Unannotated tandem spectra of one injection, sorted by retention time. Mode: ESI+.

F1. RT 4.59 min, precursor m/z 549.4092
(133.0984, 4)
(157.1044, 3)
(165.0869, 7)
(197.1326, 4)
(253.1945, 3)
(266.1036, 3)
(279.2039, 4)
(283.2050, 4)
(317.1098, 11)
(428.2934, 4)
(429.3046, 3)
(431.3981, 3)
(432.3793, 4)
(433.1471, 7)
(489.2510, 26)
(493.3588, 4)
(514.4222, 5)
(531.4779, 3)
(532.2836, 8)
(532.4036, 12)
(532.4184, 6)
(549.4133, 100)

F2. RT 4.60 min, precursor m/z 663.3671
(59.0645, 6)
(184.0725, 66)
(185.0733, 21)
(186.0771, 10)
(495.2604, 7)
(551.3188, 2)
(601.3995, 1)
(603.3983, 1)
(605.3126, 5)
(645.4563, 2)
(645.5110, 5)
(661.3631, 6)
(663.3743, 100)

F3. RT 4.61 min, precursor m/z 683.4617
(59.0629, 5)
(454.1341, 2)
(455.1309, 3)
(500.4434, 16)
(510.1855, 7)
(511.1741, 2)
(511.1939, 6)
(566.2510, 6)
(567.2563, 13)
(621.3027, 4)
(622.3150, 14)
(623.3178, 100)
(624.4350, 20)
(643.2749, 3)
(643.3033, 6)

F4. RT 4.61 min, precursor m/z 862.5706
(184.0695, 2)
(242.1709, 1)
(242.1889, 2)
(279.1603, 1)
(584.4700, 2)
(643.3030, 8)
(644.2986, 15)
(679.4824, 9)
(802.2576, 19)
(803.4376, 3)
(803.4763, 15)
(803.5317, 2)
(827.5235, 1)
(862.5634, 100)

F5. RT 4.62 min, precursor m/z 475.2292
(147.0204, 6)
(147.1146, 3)
(148.0237, 2)
(148.1166, 3)
(149.0262, 3)
(165.0317, 4)
(229.0019, 2)
(306.0400, 3)
(307.0371, 2)
(335.1838, 4)
(361.0971, 4)
(362.1011, 4)
(363.1050, 6)
(363.1672, 3)
(417.1577, 9)
(418.1640, 29)
(419.1659, 100)
(419.2581, 2)
(475.2264, 72)

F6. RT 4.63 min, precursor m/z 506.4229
(88.1127, 25)
(147.0209, 2)
(171.1353, 5)
(335.1747, 8)
(377.0935, 31)
(377.1711, 5)
(377.1877, 8)
(400.3648, 2)
(404.3582, 5)
(418.3640, 3)
(418.3822, 2)
(418.4044, 3)
(433.1552, 24)
(433.2544, 5)
(446.3717, 5)
(489.2169, 19)
(489.3105, 24)
(506.4166, 100)

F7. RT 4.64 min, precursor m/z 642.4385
(511.1922, 3)
(512.1981, 8)
(513.2016, 12)
(568.2586, 3)
(569.2615, 11)
(625.3218, 100)
(625.4049, 7)
(642.4351, 4)

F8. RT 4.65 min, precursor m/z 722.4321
(101.1073, 2)
(102.1270, 29)
(509.1842, 6)
(565.2479, 5)
(621.3107, 82)
(722.4268, 100)

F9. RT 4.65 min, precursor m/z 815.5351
(184.0689, 33)
(194.1116, 13)
(195.0392, 9)
(195.1259, 22)
(195.1793, 27)
(219.1731, 91)
(334.1754, 31)
(552.3466, 6)
(621.3064, 28)
(622.3070, 6)
(643.2883, 100)
(719.2816, 3)
(770.4967, 15)
(770.5254, 33)
(797.5773, 38)
(797.6149, 13)
(798.5016, 21)
(798.5535, 14)

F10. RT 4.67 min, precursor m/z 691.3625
(69.0458, 3)
(71.0616, 14)
(184.0718, 8)
(301.1390, 1)
(413.2505, 1)
(413.2690, 5)
(631.2902, 1)
(691.3621, 100)

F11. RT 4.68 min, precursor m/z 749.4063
(87.0551, 13)
(129.1017, 56)
(129.1396, 6)
(184.0725, 8)
(621.3214, 6)
(643.2727, 3)
(643.3065, 11)
(708.2214, 2)
(708.2464, 2)
(708.2792, 2)
(749.4141, 100)

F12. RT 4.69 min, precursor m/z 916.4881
(509.1841, 7)
(565.2396, 10)
(621.3113, 100)
(638.3394, 42)
(916.4911, 7)

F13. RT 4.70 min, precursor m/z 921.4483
(301.1402, 15)
(643.2924, 100)
(921.4437, 54)

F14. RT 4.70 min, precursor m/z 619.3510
(509.1761, 100)
(565.2295, 20)

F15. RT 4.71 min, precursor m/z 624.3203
(216.1467, 1)
(223.0517, 2)
(224.0554, 2)
(225.0593, 1)
(272.2106, 2)
(273.2134, 1)
(279.1179, 1)
(280.1172, 2)
(281.1237, 2)
(335.1776, 1)
(336.1826, 2)
(337.1852, 2)
(338.1907, 1)
(454.1261, 1)
(455.1290, 4)
(456.1325, 4)
(510.1903, 3)
(511.1939, 12)
(512.1961, 17)
(567.2582, 5)
(568.2598, 15)
(624.3226, 100)

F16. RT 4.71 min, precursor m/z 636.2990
(184.0717, 10)
(219.1769, 11)
(337.1658, 3)
(509.1555, 8)
(509.1870, 26)
(565.2601, 31)
(601.4783, 21)
(619.2944, 76)
(621.3090, 100)
(621.3491, 14)

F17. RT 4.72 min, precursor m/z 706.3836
(86.0713, 15)
(86.0956, 3)
(184.0749, 3)
(207.0326, 2)
(223.0585, 2)
(268.9966, 1)
(342.0196, 2)
(357.0595, 5)
(357.0828, 3)
(371.1061, 2)
(373.0949, 3)
(375.1069, 2)
(431.0832, 3)
(433.0872, 2)
(447.1165, 2)
(621.3141, 2)
(622.3055, 5)
(644.2704, 2)
(646.2917, 3)
(646.3094, 7)
(646.3445, 1)
(706.3861, 100)

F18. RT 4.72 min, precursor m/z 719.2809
(99.0927, 2)
(184.0728, 84)
(463.3285, 2)
(465.3371, 3)
(465.3586, 3)
(659.2570, 3)
(701.5527, 7)
(701.5793, 3)
(719.2792, 100)

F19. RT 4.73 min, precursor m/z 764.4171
(143.1177, 3)
(143.1541, 55)
(144.1127, 3)
(144.1322, 2)
(144.1567, 16)
(306.2829, 4)
(335.1737, 3)
(453.1242, 4)
(509.1871, 16)
(565.2491, 15)
(579.5336, 13)
(621.3112, 100)
(623.5058, 3)
(663.3196, 18)
(704.3045, 9)
(746.5223, 6)

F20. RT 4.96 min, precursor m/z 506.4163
(59.0664, 2)
(88.1124, 45)
(116.1411, 3)
(280.2992, 2)
(305.2110, 2)
(320.2154, 2)
(377.2101, 4)
(418.3747, 2)
(423.1968, 3)
(433.2527, 2)
(446.3572, 4)
(446.3705, 5)
(447.3944, 6)
(453.2109, 6)
(465.3339, 3)
(471.3806, 5)
(489.3062, 4)
(489.3223, 6)
(489.3489, 5)
(489.3750, 3)
(489.4340, 4)
(506.4161, 100)

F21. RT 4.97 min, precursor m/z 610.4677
(88.1133, 1)
(104.1062, 1)
(165.0899, 10)
(184.0698, 6)
(185.0739, 4)
(186.0747, 1)
(221.0978, 2)
(283.2569, 1)
(311.2920, 1)
(355.0787, 1)
(431.3875, 44)
(529.4452, 1)
(550.3080, 9)
(575.4575, 1)
(575.4960, 2)
(592.4553, 4)
(592.4823, 3)
(593.4283, 2)
(593.4545, 5)
(593.5173, 3)
(610.4720, 100)

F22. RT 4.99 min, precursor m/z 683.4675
(59.0627, 5)
(301.1406, 1)
(368.3388, 1)
(369.3580, 1)
(370.3610, 1)
(405.3423, 1)
(413.2666, 2)
(469.4746, 1)
(498.4768, 2)
(499.4929, 4)
(500.4769, 1)
(500.4998, 7)
(567.2596, 3)
(622.3430, 1)
(623.3078, 5)
(623.3485, 1)
(623.4797, 5)
(624.4879, 15)
(643.2950, 3)
(666.4615, 1)
(681.3649, 1)
(683.4669, 100)

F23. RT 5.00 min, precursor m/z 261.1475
(98.9746, 100)
(99.9843, 32)
(100.9718, 39)
(139.9975, 15)
(141.0048, 31)
(159.0021, 32)
(159.0307, 43)
(160.0003, 16)
(201.0190, 6)
(201.0580, 30)
(219.0846, 13)

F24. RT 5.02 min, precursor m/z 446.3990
(97.1005, 2)
(109.0995, 3)
(135.1146, 2)
(139.0741, 6)
(140.0778, 2)
(149.1334, 3)
(163.1452, 3)
(164.1043, 2)
(165.0895, 37)
(193.0827, 4)
(205.1286, 2)
(279.2699, 2)
(289.2880, 5)
(290.2931, 8)
(307.2982, 4)
(308.3020, 12)
(362.2679, 2)
(400.3635, 4)
(418.3760, 9)
(428.3876, 100)
(429.3741, 21)

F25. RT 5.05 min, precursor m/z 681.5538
(59.0626, 1)
(335.1795, 1)
(468.4740, 2)
(474.4641, 2)
(492.4811, 1)
(498.4829, 15)
(509.1855, 2)
(565.2550, 1)
(621.3154, 7)
(622.4807, 29)
(679.3621, 1)
(681.5529, 100)

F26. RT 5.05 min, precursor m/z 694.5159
(280.2636, 2)
(448.7731, 2)
(449.2882, 1)
(474.4651, 8)
(475.4853, 1)
(492.4832, 8)
(493.4872, 2)
(579.5352, 58)
(628.4117, 1)
(654.4046, 3)
(655.4258, 2)
(664.9864, 7)
(665.4803, 2)
(694.5212, 100)

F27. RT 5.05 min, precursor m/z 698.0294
(146.9801, 2)
(514.4603, 38)
(515.4630, 57)
(638.4531, 49)
(639.4582, 100)
(696.3046, 2)
(698.0310, 4)

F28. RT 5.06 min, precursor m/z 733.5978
(184.0723, 27)
(282.2787, 3)
(675.5455, 100)
(733.5947, 21)

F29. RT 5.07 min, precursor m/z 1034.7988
(413.2721, 8)
(414.2797, 4)
(514.4771, 3)
(571.2462, 2)
(638.4448, 15)
(643.2764, 8)
(644.2984, 6)
(697.5273, 100)
(698.5304, 20)
(1034.7919, 25)

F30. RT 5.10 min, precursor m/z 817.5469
(163.1106, 5)
(179.1047, 2)
(219.1728, 14)
(364.1855, 3)
(470.2274, 6)
(526.2896, 5)
(576.2695, 12)
(632.3345, 24)
(688.3964, 61)
(697.5216, 2)
(713.5040, 1)
(744.4575, 18)
(800.5251, 8)
(817.5512, 100)

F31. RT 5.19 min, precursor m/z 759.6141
(184.0722, 24)
(701.5600, 100)
(759.6139, 17)

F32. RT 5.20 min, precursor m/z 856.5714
(184.0717, 6)
(542.3307, 1)
(673.5479, 1)
(701.5811, 1)
(712.5117, 1)
(721.0308, 1)
(721.5274, 1)
(723.5680, 2)
(724.5244, 2)
(724.5484, 6)
(780.5426, 2)
(780.6061, 1)
(796.4423, 1)
(796.4722, 1)
(797.5334, 2)
(798.5626, 15)
(798.5966, 2)
(798.6236, 2)
(821.5391, 1)
(838.6197, 1)
(838.6700, 1)
(856.5813, 100)

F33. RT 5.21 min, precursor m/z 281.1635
(121.0279, 5)
(122.0310, 5)
(123.0309, 4)
(149.0221, 49)
(150.0259, 82)
(151.0274, 100)
(205.0875, 3)
(206.0914, 7)
(207.0932, 18)
(281.1649, 26)

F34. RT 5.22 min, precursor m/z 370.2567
(81.0656, 1)
(82.0669, 2)
(86.0955, 2)
(88.1119, 1)
(118.9207, 5)
(135.9218, 2)
(136.9294, 8)
(162.9470, 28)
(166.0656, 3)
(222.0218, 17)
(236.2383, 1)
(252.1562, 3)
(252.2302, 1)
(262.2493, 8)
(262.2568, 2)
(263.2545, 10)
(335.3377, 2)
(353.3406, 18)
(361.2537, 23)
(361.2758, 2)
(361.7626, 8)
(370.2568, 100)

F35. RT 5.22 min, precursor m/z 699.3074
(59.0590, 3)
(184.0697, 31)
(184.0836, 7)
(301.1263, 11)
(308.1086, 8)
(365.1827, 17)
(369.3473, 19)
(370.3742, 17)
(420.2343, 13)
(421.2201, 9)
(477.2990, 14)
(515.4514, 15)
(516.4886, 37)
(579.5377, 39)
(601.5413, 5)
(638.4454, 5)
(640.4330, 11)
(640.4468, 11)
(640.4609, 5)
(640.4860, 100)
(669.4731, 17)
(682.4008, 17)

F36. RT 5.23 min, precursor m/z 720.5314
(184.0710, 7)
(185.0764, 1)
(219.1748, 1)
(220.1791, 1)
(313.1435, 2)
(391.2834, 2)
(461.7991, 1)
(500.4828, 7)
(501.4626, 1)
(501.4984, 1)
(518.4916, 5)
(518.5148, 1)
(519.4917, 1)
(616.1768, 2)
(680.4224, 1)
(680.4550, 1)
(690.9684, 1)
(690.9962, 4)
(691.4872, 2)
(691.5119, 1)
(703.4553, 4)
(720.5388, 100)

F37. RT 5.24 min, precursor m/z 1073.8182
(540.4700, 6)
(664.4680, 12)
(723.5477, 100)
(724.5505, 20)
(1073.8207, 35)

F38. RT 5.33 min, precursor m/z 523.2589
(107.0492, 4)
(117.0675, 1)
(129.0679, 1)
(131.0509, 2)
(131.0866, 5)
(132.1385, 2)
(141.0700, 1)
(145.0672, 1)
(147.0861, 2)
(159.0204, 5)
(159.0802, 31)
(215.0828, 5)
(253.1239, 6)
(413.2646, 2)
(429.2063, 1)
(431.3364, 1)
(431.3601, 2)
(463.3101, 2)
(463.3837, 5)
(487.4487, 3)
(505.4909, 1)
(523.2646, 100)

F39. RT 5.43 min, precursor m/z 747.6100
(184.0718, 29)
(301.1405, 32)
(469.3675, 17)
(689.5615, 100)
(729.5916, 2)
(747.6049, 54)

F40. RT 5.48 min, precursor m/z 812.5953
(184.0714, 14)
(754.5390, 100)
(794.5916, 3)
(812.5853, 36)

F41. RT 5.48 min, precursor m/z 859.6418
(413.2653, 100)
(469.3174, 4)
(469.3602, 17)
(777.5153, 5)
(859.6402, 62)

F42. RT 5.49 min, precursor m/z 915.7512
(469.3630, 100)
(525.3931, 2)
(621.3115, 9)
(752.5272, 2)
(753.5384, 2)
(899.5103, 2)
(915.7442, 23)

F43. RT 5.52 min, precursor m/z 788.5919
(184.0723, 14)
(599.5043, 5)
(730.5403, 100)
(788.5891, 31)

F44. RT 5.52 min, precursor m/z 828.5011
(184.0726, 20)
(185.0758, 2)
(645.4795, 5)
(768.4867, 2)
(769.4781, 5)
(810.5974, 100)
(828.4963, 15)

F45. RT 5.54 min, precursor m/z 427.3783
(59.0640, 11)
(71.0876, 9)
(88.1105, 3)
(105.0297, 7)
(139.1101, 18)
(149.0904, 7)
(165.0878, 9)
(185.1147, 100)
(203.1272, 5)
(205.1283, 5)
(315.2542, 14)
(319.1917, 13)
(367.3572, 3)
(367.3762, 3)
(378.3456, 3)
(382.4059, 3)
(383.1763, 15)
(410.3848, 11)
(410.3964, 5)
(410.4073, 6)
(410.4159, 3)
(427.3827, 68)

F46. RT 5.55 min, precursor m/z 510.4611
(59.0623, 15)
(88.1122, 1)
(409.2187, 1)
(452.3983, 1)
(452.4292, 1)
(461.4053, 4)
(469.3233, 6)
(469.3492, 5)
(475.4410, 7)
(475.4671, 3)
(493.4103, 7)
(493.4706, 2)
(510.4617, 100)

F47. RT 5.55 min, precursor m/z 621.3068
(104.1029, 1)
(177.1092, 1)
(187.1156, 2)
(223.0519, 6)
(241.1974, 2)
(243.1774, 1)
(271.2061, 5)
(279.1166, 5)
(335.1730, 4)
(335.2047, 1)
(343.1873, 1)
(397.0377, 1)
(397.0708, 1)
(453.1185, 4)
(453.1409, 2)
(509.1900, 25)
(526.2341, 1)
(556.2901, 2)
(561.3499, 1)
(565.2499, 21)
(603.5335, 1)
(621.3134, 100)

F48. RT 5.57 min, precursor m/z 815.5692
(184.0725, 11)
(219.1744, 3)
(756.5615, 7)
(757.5623, 100)

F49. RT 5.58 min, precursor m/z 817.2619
(59.0626, 4)
(179.1068, 13)
(184.0727, 19)
(185.0771, 5)
(186.0782, 5)
(219.1730, 25)
(470.2201, 5)
(470.2420, 5)
(526.2960, 4)
(632.3405, 6)
(688.3987, 8)
(730.5385, 24)
(754.5238, 4)
(758.5596, 25)
(759.5676, 100)
(778.5618, 6)
(779.5494, 10)
(780.5395, 8)
(800.5153, 13)
(800.5451, 17)
(802.5291, 4)
(817.2654, 44)

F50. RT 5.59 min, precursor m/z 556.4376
(59.0615, 1)
(59.0660, 4)
(89.0585, 1)
(133.0827, 7)
(177.1128, 5)
(223.0922, 1)
(225.1054, 5)
(251.0928, 7)
(278.2769, 4)
(371.2260, 36)
(371.2429, 8)
(489.4521, 7)
(503.4421, 3)
(507.4069, 2)
(507.4498, 3)
(521.3908, 4)
(521.4440, 2)
(538.4530, 5)
(539.3768, 5)
(539.4221, 16)
(556.4409, 100)

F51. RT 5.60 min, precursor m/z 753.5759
(184.0734, 100)
(475.4082, 5)
(548.4803, 5)
(570.4540, 17)
(693.4623, 3)
(694.4541, 26)
(694.5108, 3)
(725.5802, 6)
(735.5772, 4)
(736.4501, 12)
(736.5546, 4)
(736.5997, 6)
(751.1700, 3)
(751.1855, 4)

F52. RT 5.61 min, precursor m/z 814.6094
(184.0728, 13)
(756.5567, 100)
(814.6072, 20)

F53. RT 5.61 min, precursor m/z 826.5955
(184.0731, 30)
(621.4848, 4)
(643.4683, 45)
(643.5726, 4)
(756.5524, 3)
(767.4653, 44)
(768.5618, 16)
(808.5841, 100)
(808.6474, 3)

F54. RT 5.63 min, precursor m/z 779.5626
(146.9813, 8)
(184.0715, 6)
(574.4968, 16)
(595.4726, 14)
(596.4732, 77)
(719.4597, 11)
(720.4677, 100)

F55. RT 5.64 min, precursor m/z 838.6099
(184.0723, 12)
(780.5558, 100)
(838.6011, 29)

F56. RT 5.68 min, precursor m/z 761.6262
(184.0729, 24)
(703.5771, 100)
(761.6226, 21)

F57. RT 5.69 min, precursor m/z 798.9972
(184.0753, 100)
(185.0732, 23)
(391.2881, 11)
(496.3572, 26)
(524.3080, 26)
(648.4378, 15)
(741.5837, 31)
(780.6024, 24)

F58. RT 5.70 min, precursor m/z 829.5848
(184.0727, 70)
(552.5196, 24)
(645.4785, 9)
(646.4902, 100)
(646.5343, 17)
(703.5579, 13)
(756.5557, 6)
(770.4793, 53)
(770.5123, 14)
(811.6016, 7)

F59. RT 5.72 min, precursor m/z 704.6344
(86.0973, 4)
(124.9994, 9)
(184.0721, 100)
(184.9610, 2)
(185.0746, 46)
(686.5697, 19)
(702.3321, 8)

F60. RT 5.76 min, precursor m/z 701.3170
(86.0958, 2)
(184.0729, 100)
(683.5317, 2)
(683.5482, 2)
(684.5883, 2)
(685.5710, 2)
(699.3464, 2)

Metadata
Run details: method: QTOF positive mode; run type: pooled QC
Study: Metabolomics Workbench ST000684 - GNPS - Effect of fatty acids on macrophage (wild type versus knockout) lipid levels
